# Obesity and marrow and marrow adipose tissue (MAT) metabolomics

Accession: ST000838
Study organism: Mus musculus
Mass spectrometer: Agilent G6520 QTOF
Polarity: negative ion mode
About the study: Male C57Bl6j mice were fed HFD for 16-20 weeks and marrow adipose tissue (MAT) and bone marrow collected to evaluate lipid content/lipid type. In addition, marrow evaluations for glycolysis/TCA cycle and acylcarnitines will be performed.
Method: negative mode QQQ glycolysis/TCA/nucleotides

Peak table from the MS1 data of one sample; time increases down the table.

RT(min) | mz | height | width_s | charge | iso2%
17.90 | 254.866 | 1.9e3 | 9 | - | -
17.92 | 292.825 | 3.3e3 | 16 | - | -
17.92 | 330.891 | 3.0e3 | 9 | 1 | -
17.92 | 352.833 | 2.5e3 | 14 | - | -
17.92 | 234.881 | 2.4e3 | 11 | - | -
17.92 | 253.914 | 2.3e3 | 9 | - | -
17.92 | 192.875 | 2.0e3 | 21 | - | -
17.92 | 472.781 | 1.8e3 | 12 | - | -
17.92 | 488.757 | 1.8e3 | 13 | - | -
17.92 | 136.915 | 1.8e3 | 15 | - | -
17.93 | 194.927 | 3.3e3 | 10 | - | -
17.93 | 229.010 | 2.7e3 | 8 | - | -
17.93 | 249.975 | 2.1e3 | 42 | - | -
17.95 | 411.020 | 3.7e3 | 18 | 1 | 30
17.97 | 154.925 | 4.7e3 | 14 | - | -
17.97 | 276.850 | 3.7e3 | 17 | - | -
17.97 | 448.978 | 3.3e3 | 20 | - | -
17.97 | 426.998 | 2.6e3 | 7 | - | -
17.97 | 374.816 | 2.3e3 | 15 | - | -
17.97 | 260.875 | 2.3e3 | 11 | - | -
17.97 | 167.020 | 2.2e3 | 4 | - | -
17.97 | 200.945 | 2.2e3 | 17 | - | -
17.97 | 433.003 | 1.9e3 | 22 | - | -
17.97 | 156.917 | 1.9e3 | 17 | - | -
17.97 | 238.892 | 1.9e3 | 11 | - | -
17.97 | 412.774 | 1.8e3 | 16 | - | -
17.97 | 358.841 | 1.6e3 | 4 | - | -
17.98 | 246.990 | 2.0e3 | 9 | - | -
17.98 | 336.872 | 1.6e3 | 8 | - | -
18.00 | 348.918 | 4.3e3 | 5 | - | -
18.02 | 356.989 | 4.1e3 | 18 | 1 | -
18.02 | 366.928 | 3.2e3 | 5 | - | -
18.02 | 220.939 | 2.6e3 | 4 | - | -
18.02 | 269.943 | 2.4e3 | 6 | - | -
18.02 | 148.954 | 2.4e3 | 4 | - | -
18.02 | 198.954 | 2.3e3 | 8 | - | -
18.03 | 287.953 | 3.0e3 | 5 | - | -
18.03 | 405.032 | 2.3e3 | 6 | - | -
18.05 | 122.025 | 3.0e3 | 5 | - | -
18.05 | 166.016 | 2.1e3 | 5 | - | -
18.07 | 301.878 | 4.2e3 | 6 | 1 | 76
18.07 | 299.882 | 3.3e3 | 6 | - | -
18.07 | 323.030 | 3.0e3 | 7 | - | -
18.07 | 208.935 | 2.9e3 | 19 | - | -
18.07 | 1003.978 | 1.7e3 | 8 | 2 | -
18.12 | 487.284 | 4.3e3 | 55 | - | -
18.12 | 470.257 | 2.1e3 | 30 | - | -
18.13 | 154.946 | 2.9e3 | 46 | - | -
18.15 | 168.836 | 5.2e3 | 54 | - | -
18.15 | 108.901 | 2.6e3 | 51 | - | -
18.15 | 138.942 | 1.9e3 | 25 | - | -
18.16 | 204.913 | 1.9e3 | 21 | - | -
18.18 | 220.888 | 2.5e3 | 18 | - | -
18.18 | 110.899 | 2.0e3 | 56 | - | -
18.20 | 322.044 | 2.0e3 | 9 | - | -
18.21 | 247.042 | 4.0e3 | 55 | - | -
18.21 | 59.014 | 3.6e3 | 91 | - | -
18.21 | 488.282 | 1.6e3 | 55 | - | -
18.25 | 165.019 | 4.0e3 | 12 | 1 | -
18.25 | 489.280 | 2.6e3 | 55 | - | -
18.25 | 156.991 | 1.9e3 | 56 | - | -
18.26 | 121.029 | 3.8e3 | 12 | - | -
18.30 | 461.271 | 2.7e3 | 56 | - | -
18.30 | 384.012 | 1.9e3 | 8 | - | -
18.30 | 404.015 | 1.9e3 | 10 | 1 | 46
18.31 | 360.074 | 2.4e3 | 9 | - | -
18.31 | 399.031 | 1.7e3 | 9 | - | -
18.33 | 433.297 | 1.9e3 | 50 | 1 | -
18.33 | 419.991 | 1.6e3 | 10 | - | -
18.38 | 611.145 | 1.9e3 | 10 | 1 | -
18.40 | 615.248 | 1.8e3 | 23 | - | -
18.45 | 114.933 | 2.6e3 | 7 | - | -
18.46 | 134.919 | 1.8e3 | 6 | - | -
18.63 | 871.866 | 2.2e3 | 9 | 2 | -
18.66 | 774.826 | 1.9e3 | 9 | 2 | -
18.73 | 261.073 | 5.3e3 | 8 | 1 | -
18.78 | 325.020 | 2.2e3 | 56 | 1 | -
18.96 | 286.912 | 4.0e3 | 25 | - | -
18.96 | 288.909 | 1.9e3 | 40 | - | -
18.98 | 154.931 | 4.2e3 | 25 | - | -
18.99 | 306.076 | 2.0e3 | 8 | 1 | -
19.01 | 261.073 | 2.8e3 | 7 | 1 | -
19.03 | 234.913 | 4.4e3 | 13 | 1 | -
19.04 | 178.973 | 2.9e3 | 28 | - | -
19.04 | 312.889 | 2.5e3 | 10 | - | -
19.04 | 78.959 | 2.2e3 | 21 | - | -
19.04 | 170.902 | 1.9e3 | 28 | - | -
19.04 | 156.929 | 1.6e3 | 29 | - | -
19.06 | 252.924 | 1.8e3 | 14 | - | -
19.09 | 116.071 | 2.9e3 | 114 | - | -
19.09 | 466.813 | 1.9e3 | 17 | - | -
19.11 | 174.947 | 6.6e3 | 26 | - | -
19.11 | 198.918 | 5.8e3 | 20 | - | -
19.11 | 96.970 | 3.6e3 | 23 | - | -
19.11 | 253.217 | 3.0e3 | 152 | 1 | -
19.13 | 336.888 | 3.2e3 | 19 | - | -
19.13 | 254.914 | 2.9e3 | 18 | - | -
19.13 | 472.819 | 2.0e3 | 16 | - | -
19.14 | 586.773 | 1.7e3 | 15 | - | -
19.16 | 352.861 | 4.2e3 | 21 | - | -
